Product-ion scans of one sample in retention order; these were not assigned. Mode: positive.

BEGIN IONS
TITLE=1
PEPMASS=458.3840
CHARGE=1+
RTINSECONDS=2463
70.985 14
74.002 13
88.051 21
109.047 24
127.081 100
153.018 12
181.045 38
183.194 8
185.110 17
194.185 9
199.122 12
202.081 10
202.991 30
217.026 9
308.307 92
315.019 13
388.167 8
405.279 16
END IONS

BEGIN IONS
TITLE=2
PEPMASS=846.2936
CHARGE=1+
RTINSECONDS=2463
81.060 17
83.068 7
85.093 7
95.099 17
109.052 11
121.134 9
135.068 8
221.055 8
225.074 8
239.106 14
263.094 7
547.518 39
549.530 73
551.468 14
573.548 100
575.569 82
577.474 9
601.511 14
END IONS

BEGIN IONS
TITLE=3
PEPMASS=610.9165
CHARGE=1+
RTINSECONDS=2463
91.031 7
222.073 8
238.831 7
240.046 6
285.018 15
285.987 8
298.925 7
300.005 8
345.883 7
355.027 45
356.127 100
356.858 7
416.276 7
426.859 8
468.866 11
504.959 7
510.923 16
514.490 7
END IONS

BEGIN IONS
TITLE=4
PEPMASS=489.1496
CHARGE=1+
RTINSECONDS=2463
72.996 15
91.054 9
104.985 49
120.128 9
123.104 52
255.024 10
317.677 13
327.297 10
347.945 12
357.136 16
358.816 13
401.038 44
410.968 33
412.056 12
418.907 100
429.176 10
433.227 13
453.205 11
END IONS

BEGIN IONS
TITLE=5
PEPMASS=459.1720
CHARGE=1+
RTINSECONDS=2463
72.942 37
119.139 27
148.995 84
159.050 57
167.005 73
167.945 31
221.012 43
222.012 46
225.081 94
226.025 98
226.974 24
239.025 95
240.193 43
298.949 28
299.366 29
300.038 99
369.919 32
383.381 100
END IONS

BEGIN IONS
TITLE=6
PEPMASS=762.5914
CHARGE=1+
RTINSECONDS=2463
86.107 5
184.076 100
185.036 25
186.035 11
END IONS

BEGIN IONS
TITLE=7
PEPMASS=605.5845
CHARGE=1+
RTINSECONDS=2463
66.975 8
69.049 12
71.013 7
81.084 12
84.998 8
95.108 27
97.061 16
98.031 10
109.122 19
111.152 12
123.125 11
135.103 10
264.254 9
265.225 25
299.346 100
346.414 80
521.725 9
570.593 85
END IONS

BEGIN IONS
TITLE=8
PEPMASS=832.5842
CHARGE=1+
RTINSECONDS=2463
81.084 4
86.032 12
146.955 15
184.014 72
221.077 4
299.082 6
330.066 3
341.266 6
355.082 13
533.576 6
535.419 4
549.685 3
550.551 4
575.455 6
587.454 7
627.558 9
649.513 100
773.552 41
END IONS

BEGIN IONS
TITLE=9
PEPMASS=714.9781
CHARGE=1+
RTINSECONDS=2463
355.943 21
369.366 48
383.751 65
384.144 22
398.660 28
399.666 21
425.792 95
440.718 48
467.914 100
482.658 19
509.858 100
513.722 35
535.860 22
541.843 48
563.858 29
577.913 47
590.986 27
604.965 47
END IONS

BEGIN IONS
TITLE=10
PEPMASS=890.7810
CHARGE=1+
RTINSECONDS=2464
74.024 55
80.980 10
86.123 9
95.017 13
217.124 10
337.099 9
516.522 8
530.883 13
575.350 17
577.842 13
579.536 100
579.848 17
603.574 16
622.406 17
630.625 14
649.699 9
747.341 8
766.777 18
END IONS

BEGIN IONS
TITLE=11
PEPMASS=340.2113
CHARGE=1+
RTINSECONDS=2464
54.915 26
56.994 100
57.994 24
69.047 40
83.018 51
95.086 20
97.103 33
111.026 38
123.099 30
182.162 44
209.237 36
210.147 80
213.197 76
221.189 35
227.194 29
249.000 32
283.285 20
284.304 22
END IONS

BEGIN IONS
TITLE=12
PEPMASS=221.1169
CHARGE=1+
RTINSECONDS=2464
57.008 13
57.954 4
72.989 80
74.018 53
74.965 6
87.001 9
91.057 100
94.945 5
96.077 7
134.131 4
137.034 6
138.040 8
161.968 8
165.995 8
176.077 5
179.923 8
193.948 6
204.060 7
END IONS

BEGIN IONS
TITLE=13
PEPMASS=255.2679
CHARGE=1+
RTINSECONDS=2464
55.058 34
56.987 100
69.021 43
81.032 21
83.043 52
95.102 52
97.120 53
109.138 37
111.083 20
113.982 22
142.117 37
156.993 33
159.092 21
171.157 26
173.103 44
199.119 63
227.150 25
237.244 27
END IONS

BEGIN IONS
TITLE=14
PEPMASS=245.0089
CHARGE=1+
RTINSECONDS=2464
55.976 38
56.981 22
68.947 30
83.036 52
84.046 49
95.126 21
98.932 72
105.017 26
111.136 20
118.871 27
133.042 21
145.057 28
160.863 70
162.979 100
175.148 22
178.990 20
184.965 33
216.959 27
END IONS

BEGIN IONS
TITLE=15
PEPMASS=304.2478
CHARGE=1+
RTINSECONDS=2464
56.891 4
69.016 58
81.030 7
82.965 7
95.081 5
99.014 13
107.040 4
111.063 100
113.009 21
116.997 4
123.071 4
143.038 7
149.839 4
199.111 4
215.120 12
258.123 5
286.041 6
287.187 7
END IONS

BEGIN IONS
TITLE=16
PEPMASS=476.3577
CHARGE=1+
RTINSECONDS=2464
73.000 14
91.017 7
148.985 50
166.983 45
221.053 80
222.981 6
225.075 99
227.178 12
239.080 100
281.000 12
285.032 6
295.177 83
298.998 86
313.127 13
339.363 3
355.083 11
369.094 78
381.266 18
END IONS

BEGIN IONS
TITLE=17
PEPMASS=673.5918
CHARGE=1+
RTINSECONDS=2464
81.049 73
94.980 40
121.156 34
147.058 34
149.085 37
184.202 46
305.207 51
369.395 100
381.679 36
396.913 53
423.422 45
423.911 58
439.238 37
465.861 47
507.887 44
522.913 59
550.015 65
637.554 33
END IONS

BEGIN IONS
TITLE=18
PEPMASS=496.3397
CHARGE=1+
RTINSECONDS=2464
86.119 5
104.125 68
132.999 2
184.006 100
313.346 5
327.127 2
383.134 3
384.111 9
439.230 3
440.213 13
478.368 20
496.345 58
END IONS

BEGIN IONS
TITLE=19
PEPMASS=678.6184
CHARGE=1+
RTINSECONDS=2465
95.027 27
109.147 22
135.149 36
147.044 26
161.179 22
184.133 32
187.225 22
203.119 28
358.708 21
381.393 100
386.717 67
428.788 71
443.756 26
470.855 77
485.847 26
512.995 88
527.874 52
555.003 93
END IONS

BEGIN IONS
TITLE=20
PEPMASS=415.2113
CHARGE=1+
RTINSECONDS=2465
56.960 3
71.076 3
73.012 5
85.050 3
91.040 6
92.053 5
98.923 2
102.063 7
111.014 4
119.032 100
120.095 64
123.100 4
129.042 6
135.052 2
216.140 8
345.051 5
345.832 4
346.193 6
END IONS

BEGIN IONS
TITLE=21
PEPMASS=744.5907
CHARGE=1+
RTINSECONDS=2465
86.066 3
184.062 100
413.666 3
470.793 2
497.677 2
512.818 5
539.727 4
603.599 13
621.849 6
END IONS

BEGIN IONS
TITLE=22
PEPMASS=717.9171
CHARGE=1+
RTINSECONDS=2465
184.082 42
386.746 43
387.112 23
428.685 48
429.032 28
444.861 22
470.755 32
471.248 22
497.729 25
512.906 100
516.708 25
523.806 26
544.928 37
565.785 30
566.762 28
580.991 24
593.736 24
608.053 54
END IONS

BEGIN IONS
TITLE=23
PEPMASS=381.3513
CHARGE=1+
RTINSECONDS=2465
56.943 48
66.999 38
68.962 100
81.013 87
83.114 72
95.080 89
97.060 59
107.091 30
109.126 79
121.113 50
123.102 30
135.090 58
147.122 47
149.024 30
161.105 34
213.159 30
265.325 39
353.789 27
END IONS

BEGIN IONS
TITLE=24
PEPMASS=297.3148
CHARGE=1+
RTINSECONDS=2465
54.913 23
57.002 37
68.930 16
71.047 11
73.024 21
81.013 15
83.046 16
90.967 32
93.051 8
96.967 12
121.141 9
139.019 10
225.056 33
226.012 15
226.964 100
279.148 9
280.984 10
282.960 12
END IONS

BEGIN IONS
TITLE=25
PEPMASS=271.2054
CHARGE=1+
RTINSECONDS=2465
54.928 22
56.999 60
67.083 18
69.023 31
71.027 25
87.977 55
94.963 21
98.995 27
100.076 19
109.119 22
130.025 42
142.118 100
145.145 27
146.966 38
169.023 37
187.168 18
229.029 56
253.006 33
END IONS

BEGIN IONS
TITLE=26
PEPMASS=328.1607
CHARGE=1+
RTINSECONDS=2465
56.986 10
71.047 5
72.958 9
98.956 15
109.095 4
143.038 5
153.025 4
221.095 68
225.101 34
226.099 4
227.072 5
229.077 6
230.121 9
233.038 4
234.060 6
239.075 100
247.084 4
310.161 6
END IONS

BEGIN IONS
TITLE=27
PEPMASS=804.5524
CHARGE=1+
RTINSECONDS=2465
70.940 2
86.121 11
95.104 3
146.980 17
151.033 2
184.091 30
185.064 2
313.098 2
441.199 6
495.204 5
551.383 8
599.453 7
599.839 3
607.217 6
607.609 2
621.469 100
745.462 40
746.040 3
END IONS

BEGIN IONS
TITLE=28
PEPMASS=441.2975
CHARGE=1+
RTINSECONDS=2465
56.968 3
81.050 3
83.104 2
97.099 3
99.056 100
102.136 4
109.074 3
111.096 3
117.010 2
159.049 9
181.126 7
199.041 3
217.035 3
247.203 2
352.146 31
381.298 10
385.129 2
441.297 42
END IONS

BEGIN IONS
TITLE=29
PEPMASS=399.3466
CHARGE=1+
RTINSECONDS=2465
56.993 60
71.057 27
85.098 20
88.045 61
111.065 34
129.950 17
147.007 17
151.024 20
193.063 21
199.055 25
220.889 19
249.161 83
267.193 74
277.110 36
295.237 46
356.893 47
358.692 68
372.785 100
END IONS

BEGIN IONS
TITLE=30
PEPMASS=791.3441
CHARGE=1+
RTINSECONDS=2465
86.023 5
137.064 2
184.048 100
184.973 4
186.005 2
314.245 13
315.235 42
519.249 3
519.667 5
521.460 6
522.246 3
547.572 5
575.292 3
603.795 3
651.492 5
733.601 3
774.530 4
775.400 9
END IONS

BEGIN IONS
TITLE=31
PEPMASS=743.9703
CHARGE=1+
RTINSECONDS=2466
356.834 8
384.774 16
400.852 9
412.770 45
426.803 10
427.745 42
454.537 32
454.966 15
470.000 14
483.917 12
496.705 24
497.023 18
511.823 72
525.821 21
538.973 100
579.164 11
620.961 97
701.858 8
END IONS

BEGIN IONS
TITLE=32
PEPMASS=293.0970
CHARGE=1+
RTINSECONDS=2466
56.972 12
59.030 10
70.978 7
81.082 6
95.099 12
101.050 63
109.115 8
121.118 5
123.053 100
148.979 19
159.065 5
163.073 6
192.947 5
197.098 13
209.135 8
233.089 5
237.120 5
251.054 7
END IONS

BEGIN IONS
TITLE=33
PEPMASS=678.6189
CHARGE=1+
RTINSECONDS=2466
111.099 17
135.084 23
147.168 23
184.044 20
203.056 17
259.300 18
381.373 40
382.225 66
386.672 30
387.693 37
428.665 23
452.341 20
471.884 39
511.156 19
513.893 36
528.987 20
555.905 63
661.637 100
END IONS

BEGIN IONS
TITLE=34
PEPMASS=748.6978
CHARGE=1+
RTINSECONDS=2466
74.064 7
84.880 5
86.004 4
102.105 59
111.046 3
146.944 9
177.201 4
184.133 100
184.973 9
365.088 3
385.171 4
425.206 3
488.724 4
624.547 11
646.756 5
676.363 5
694.863 3
712.805 4
END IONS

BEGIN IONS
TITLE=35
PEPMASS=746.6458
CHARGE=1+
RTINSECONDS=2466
73.983 10
86.076 3
100.112 4
184.056 100
184.959 4
286.241 9
514.797 2
605.591 6
622.626 4
END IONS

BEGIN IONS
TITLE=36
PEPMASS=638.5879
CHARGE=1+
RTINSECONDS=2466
81.059 9
85.083 8
95.087 12
110.973 12
135.067 16
321.289 8
339.327 100
369.310 87
369.795 14
386.827 9
430.707 18
472.750 11
486.880 9
500.893 13
526.218 20
540.838 17
582.467 15
603.545 64
END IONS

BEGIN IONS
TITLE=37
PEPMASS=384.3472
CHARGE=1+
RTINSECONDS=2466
56.975 14
59.025 15
68.898 5
71.008 5
80.999 8
83.002 4
97.075 8
102.068 9
123.046 8
184.162 4
202.081 15
226.059 5
328.098 18
338.357 15
349.358 4
356.277 5
356.678 100
357.116 38
END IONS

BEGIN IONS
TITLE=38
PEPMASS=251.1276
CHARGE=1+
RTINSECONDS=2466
56.958 9
58.963 100
80.974 4
95.072 9
99.000 25
108.983 3
117.118 4
119.019 4
120.064 8
121.055 3
135.095 3
149.037 25
153.010 12
191.183 5
195.051 4
205.118 3
215.049 3
232.991 14
END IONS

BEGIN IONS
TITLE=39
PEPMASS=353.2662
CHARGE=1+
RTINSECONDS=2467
57.029 49
68.968 35
71.023 29
83.105 30
95.062 18
97.080 33
99.030 100
100.050 45
102.125 16
135.143 19
139.056 13
205.191 17
233.037 31
241.285 20
293.110 19
310.859 13
335.342 23
336.078 16
END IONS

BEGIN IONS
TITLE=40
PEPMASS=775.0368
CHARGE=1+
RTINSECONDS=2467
184.096 25
314.311 58
315.294 100
355.834 12
384.044 14
425.777 40
440.726 21
467.777 19
468.145 19
482.840 19
509.005 12
509.931 51
513.814 27
541.879 42
577.939 31
590.944 23
605.005 25
715.046 40
END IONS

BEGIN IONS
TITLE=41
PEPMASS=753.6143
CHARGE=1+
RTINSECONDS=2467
86.031 5
184.034 100
184.996 33
186.050 11
570.584 5
END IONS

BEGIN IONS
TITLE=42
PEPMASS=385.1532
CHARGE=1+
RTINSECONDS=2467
73.007 20
91.012 14
149.048 28
150.965 14
167.032 24
169.038 13
221.115 27
223.079 22
225.072 65
226.058 37
227.034 100
238.863 17
239.193 18
241.058 52
297.200 26
299.081 22
301.047 26
358.689 43
END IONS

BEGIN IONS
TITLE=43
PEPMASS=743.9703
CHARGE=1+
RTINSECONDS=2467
184.007 49
413.882 37
427.652 21
428.760 17
455.708 27
469.871 16
470.888 34
496.863 16
497.936 53
511.887 29
512.863 53
526.877 20
538.827 26
539.979 100
578.945 22
620.747 13
621.783 76
622.208 25
END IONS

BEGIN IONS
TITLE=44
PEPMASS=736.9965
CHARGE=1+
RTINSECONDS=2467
340.249 10
368.360 12
384.830 19
426.803 14
440.762 13
469.011 22
483.812 9
494.079 8
510.760 26
525.891 21
537.958 13
552.991 27
616.894 22
619.516 9
619.934 14
658.918 15
659.339 14
718.772 100
END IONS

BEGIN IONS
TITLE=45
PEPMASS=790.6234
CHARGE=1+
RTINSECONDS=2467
86.030 5
104.112 2
124.952 3
184.100 100
185.199 28
186.094 14
294.065 2
731.438 5
END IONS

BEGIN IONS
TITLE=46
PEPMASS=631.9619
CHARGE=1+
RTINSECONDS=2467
265.116 20
353.724 30
356.864 43
381.882 62
382.896 23
397.664 20
424.090 29
438.140 34
439.980 28
441.970 26
465.968 48
466.791 25
481.163 31
507.782 45
508.128 61
522.955 75
550.014 100
604.164 21
END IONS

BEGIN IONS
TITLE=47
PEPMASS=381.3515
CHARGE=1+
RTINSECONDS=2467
58.981 8
67.045 7
69.013 10
81.109 15
83.011 9
95.000 10
97.052 10
101.099 9
109.020 14
120.989 10
135.164 12
135.961 7
137.173 7
146.946 9
161.072 12
162.010 11
173.039 9
354.843 100
END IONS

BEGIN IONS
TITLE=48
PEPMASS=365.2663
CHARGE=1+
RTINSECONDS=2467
54.923 36
56.999 58
69.050 77
88.076 98
95.037 64
97.073 38
109.084 61
123.060 78
148.909 39
150.071 31
150.931 63
185.041 57
197.047 39
209.262 31
227.099 49
305.271 100
309.340 40
347.312 45
END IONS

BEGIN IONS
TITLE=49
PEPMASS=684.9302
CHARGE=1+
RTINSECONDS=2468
72.959 34
149.046 19
225.049 18
239.086 16
299.006 20
300.302 14
342.063 15
355.000 49
356.126 54
359.064 100
360.104 50
429.100 30
429.413 14
430.054 79
510.933 14
552.869 28
600.395 16
620.919 26
END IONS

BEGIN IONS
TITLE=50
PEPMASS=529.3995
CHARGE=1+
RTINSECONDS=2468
56.992 8
89.100 8
103.078 20
104.121 86
105.135 17
127.065 17
184.036 100
185.128 18
327.111 9
369.275 74
383.234 10
388.996 9
393.784 8
469.986 8
474.692 13
512.076 10
512.538 23
513.348 11
END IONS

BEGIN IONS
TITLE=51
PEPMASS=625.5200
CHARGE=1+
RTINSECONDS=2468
66.967 70
79.046 37
80.997 100
93.102 61
107.100 44
109.120 46
121.102 52
123.081 39
133.121 29
135.147 41
163.128 30
221.065 34
225.044 49
239.080 52
240.054 30
263.240 32
289.271 31
295.100 30
END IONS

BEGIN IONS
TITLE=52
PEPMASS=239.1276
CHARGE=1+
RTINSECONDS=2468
56.994 21
59.053 7
69.060 9
72.920 40
82.981 9
89.046 36
91.027 55
95.061 20
97.066 9
104.985 21
107.119 7
108.967 8
121.134 8
123.103 13
132.933 20
169.094 9
203.091 8
221.139 100
END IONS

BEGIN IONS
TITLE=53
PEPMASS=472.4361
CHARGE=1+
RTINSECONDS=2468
73.993 19
102.101 59
167.173 26
184.972 20
212.906 17
215.994 17
231.035 100
278.952 22
356.883 99
358.759 23
360.901 20
370.291 20
375.662 22
377.345 19
383.416 18
384.934 44
426.998 26
437.278 19
END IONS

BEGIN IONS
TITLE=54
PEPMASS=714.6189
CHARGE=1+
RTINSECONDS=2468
161.210 11
355.843 26
369.370 100
383.796 57
398.709 12
424.678 11
425.787 59
440.878 37
466.812 13
467.896 42
482.824 18
509.880 60
513.876 36
541.869 25
563.802 15
577.915 64
590.943 14
605.049 29
END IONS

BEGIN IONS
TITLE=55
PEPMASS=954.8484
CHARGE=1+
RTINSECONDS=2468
97.022 2
100.098 16
264.249 4
351.126 4
352.321 3
506.753 2
601.597 2
603.503 4
604.536 5
625.527 4
626.312 3
626.666 2
648.457 2
650.661 2
671.351 2
671.665 6
672.636 10
954.857 100
END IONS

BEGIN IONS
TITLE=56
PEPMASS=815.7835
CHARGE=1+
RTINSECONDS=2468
86.047 5
184.076 100
185.082 4
311.153 2
523.569 15
556.585 30
END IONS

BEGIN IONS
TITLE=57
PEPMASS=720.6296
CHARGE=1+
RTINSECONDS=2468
74.089 74
184.071 100
277.166 3
325.945 6
350.961 3
352.113 10
369.260 5
384.820 6
433.734 3
464.422 4
515.171 4
518.768 4
568.932 3
579.370 4
637.272 6
657.975 4
660.910 4
667.932 7
END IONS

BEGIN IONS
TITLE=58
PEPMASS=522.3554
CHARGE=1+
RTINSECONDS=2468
71.040 8
82.951 5
86.121 5
95.094 5
101.990 5
104.065 71
109.145 5
121.052 5
123.085 5
148.982 4
184.035 100
191.013 6
216.114 5
267.888 4
358.934 6
418.907 5
429.155 7
504.334 23
END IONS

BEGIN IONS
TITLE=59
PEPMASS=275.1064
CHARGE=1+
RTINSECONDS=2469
69.088 11
71.059 12
80.975 9
83.005 8
89.063 9
105.019 100
109.145 18
123.005 20
133.018 10
135.086 12
147.053 10
149.039 11
165.090 8
173.116 9
197.052 47
201.050 14
215.156 9
257.215 34
END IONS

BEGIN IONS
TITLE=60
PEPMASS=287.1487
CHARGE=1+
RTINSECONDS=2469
54.940 26
62.942 25
69.057 71
70.984 21
81.038 29
83.101 21
95.092 22
98.983 100
109.122 23
111.098 60
117.020 23
121.039 36
133.125 25
147.046 25
161.045 28
163.113 26
269.089 45
271.007 27
END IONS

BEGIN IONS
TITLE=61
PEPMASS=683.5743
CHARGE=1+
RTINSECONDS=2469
95.065 15
118.996 9
191.210 8
225.143 12
229.291 13
240.194 12
256.780 13
303.307 100
326.697 11
381.446 16
384.242 15
410.489 10
517.885 21
551.921 16
574.906 9
641.179 9
665.317 17
666.360 24
END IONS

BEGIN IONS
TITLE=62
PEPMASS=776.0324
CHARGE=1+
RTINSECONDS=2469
356.698 21
384.969 17
400.862 19
426.819 55
441.803 31
468.880 66
483.902 37
510.966 100
514.825 55
515.758 14
526.857 18
542.890 64
552.949 17
564.935 19
578.938 67
591.908 27
606.028 43
716.048 63
END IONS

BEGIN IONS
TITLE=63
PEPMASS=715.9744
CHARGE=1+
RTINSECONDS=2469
356.770 24
371.716 9
384.821 72
399.696 30
400.717 15
426.888 79
441.822 37
468.898 72
483.837 38
510.937 100
514.857 40
515.897 14
542.906 30
563.882 15
564.890 16
578.941 55
591.853 23
606.048 50
END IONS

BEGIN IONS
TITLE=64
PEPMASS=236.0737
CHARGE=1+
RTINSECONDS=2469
54.948 5
55.906 10
56.978 45
58.013 17
76.971 8
95.125 57
102.121 9
104.034 22
104.988 7
107.040 4
122.927 6
133.098 9
140.996 62
163.029 4
179.056 12
180.104 50
218.168 5
219.078 100
END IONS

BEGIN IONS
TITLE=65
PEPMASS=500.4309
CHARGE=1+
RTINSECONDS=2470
55.923 5
58.962 3
73.972 100
101.936 3
203.055 11
314.286 4
358.409 2
444.195 6
END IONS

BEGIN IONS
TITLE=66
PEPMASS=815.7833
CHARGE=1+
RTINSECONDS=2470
95.056 2
125.001 2
184.053 100
185.082 17
258.173 3
519.325 2
523.491 10
524.490 16
556.583 14
557.504 46
558.063 2
757.568 2
END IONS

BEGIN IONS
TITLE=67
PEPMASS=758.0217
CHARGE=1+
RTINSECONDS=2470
86.050 4
149.005 4
167.010 4
184.070 100
224.913 4
239.019 4
299.018 24
355.070 8
357.018 4
358.960 16
384.778 5
414.998 9
429.121 5
468.833 4
503.153 3
510.984 4
525.889 3
552.978 8
END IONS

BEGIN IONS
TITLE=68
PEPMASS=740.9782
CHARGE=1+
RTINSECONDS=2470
167.095 11
184.000 100
185.143 24
185.892 18
396.969 10
424.930 20
451.468 12
466.910 31
467.384 16
495.557 31
496.359 11
501.450 11
508.818 19
523.555 12
535.874 33
551.590 12
617.892 27
705.578 10
END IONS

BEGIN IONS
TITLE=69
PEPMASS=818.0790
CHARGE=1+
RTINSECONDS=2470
82.942 11
86.048 12
184.096 68
185.079 17
225.272 14
258.259 11
299.085 20
355.074 15
356.371 12
359.047 20
510.670 14
524.427 19
525.439 37
552.872 25
556.445 26
557.491 100
558.361 91
558.838 13
END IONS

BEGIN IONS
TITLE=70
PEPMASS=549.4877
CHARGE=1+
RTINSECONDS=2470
67.016 42
69.018 46
71.044 52
81.024 72
83.032 54
85.092 42
95.117 100
107.142 16
109.135 63
111.139 26
121.070 35
123.085 45
135.102 38
137.062 19
211.164 22
219.176 25
239.146 23
265.230 19
END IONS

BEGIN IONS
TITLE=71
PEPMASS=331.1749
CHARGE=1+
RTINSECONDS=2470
54.985 5
57.003 16
71.039 9
73.029 6
83.054 7
91.010 9
95.103 9
97.068 6
98.949 100
107.908 10
123.144 7
135.052 6
148.971 9
176.942 8
228.994 10
270.814 8
271.233 15
313.243 11
END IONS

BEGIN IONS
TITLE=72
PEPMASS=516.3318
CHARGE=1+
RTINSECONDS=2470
56.951 3
73.982 6
85.072 8
88.016 4
102.092 100
119.118 31
122.963 3
127.081 4
134.994 5
327.252 14
328.164 5
355.343 25
415.105 5
422.163 3
454.292 3
460.115 4
481.349 3
516.325 39
END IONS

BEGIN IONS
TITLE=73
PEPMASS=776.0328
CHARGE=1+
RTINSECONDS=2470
384.904 19
386.941 28
401.718 24
402.778 25
427.759 21
428.866 66
443.725 32
469.900 16
470.851 63
513.009 100
516.799 68
544.922 58
554.938 25
565.942 19
566.807 28
580.885 75
608.080 87
717.941 86
END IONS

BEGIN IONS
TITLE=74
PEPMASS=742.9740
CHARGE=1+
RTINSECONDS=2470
184.068 69
411.681 48
426.732 36
442.215 11
453.797 26
454.353 12
467.770 14
468.835 34
482.871 11
495.856 47
510.909 49
524.467 13
524.924 30
537.917 85
577.615 11
618.825 13
619.901 100
700.843 17
END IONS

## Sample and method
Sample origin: Homo sapiens
Acquired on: Orbitrap Eclipse
Study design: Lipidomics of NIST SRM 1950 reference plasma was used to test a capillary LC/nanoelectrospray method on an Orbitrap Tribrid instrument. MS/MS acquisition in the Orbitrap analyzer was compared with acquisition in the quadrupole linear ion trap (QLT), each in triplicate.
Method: MS/MS in quadrupole linear ion trap
Material: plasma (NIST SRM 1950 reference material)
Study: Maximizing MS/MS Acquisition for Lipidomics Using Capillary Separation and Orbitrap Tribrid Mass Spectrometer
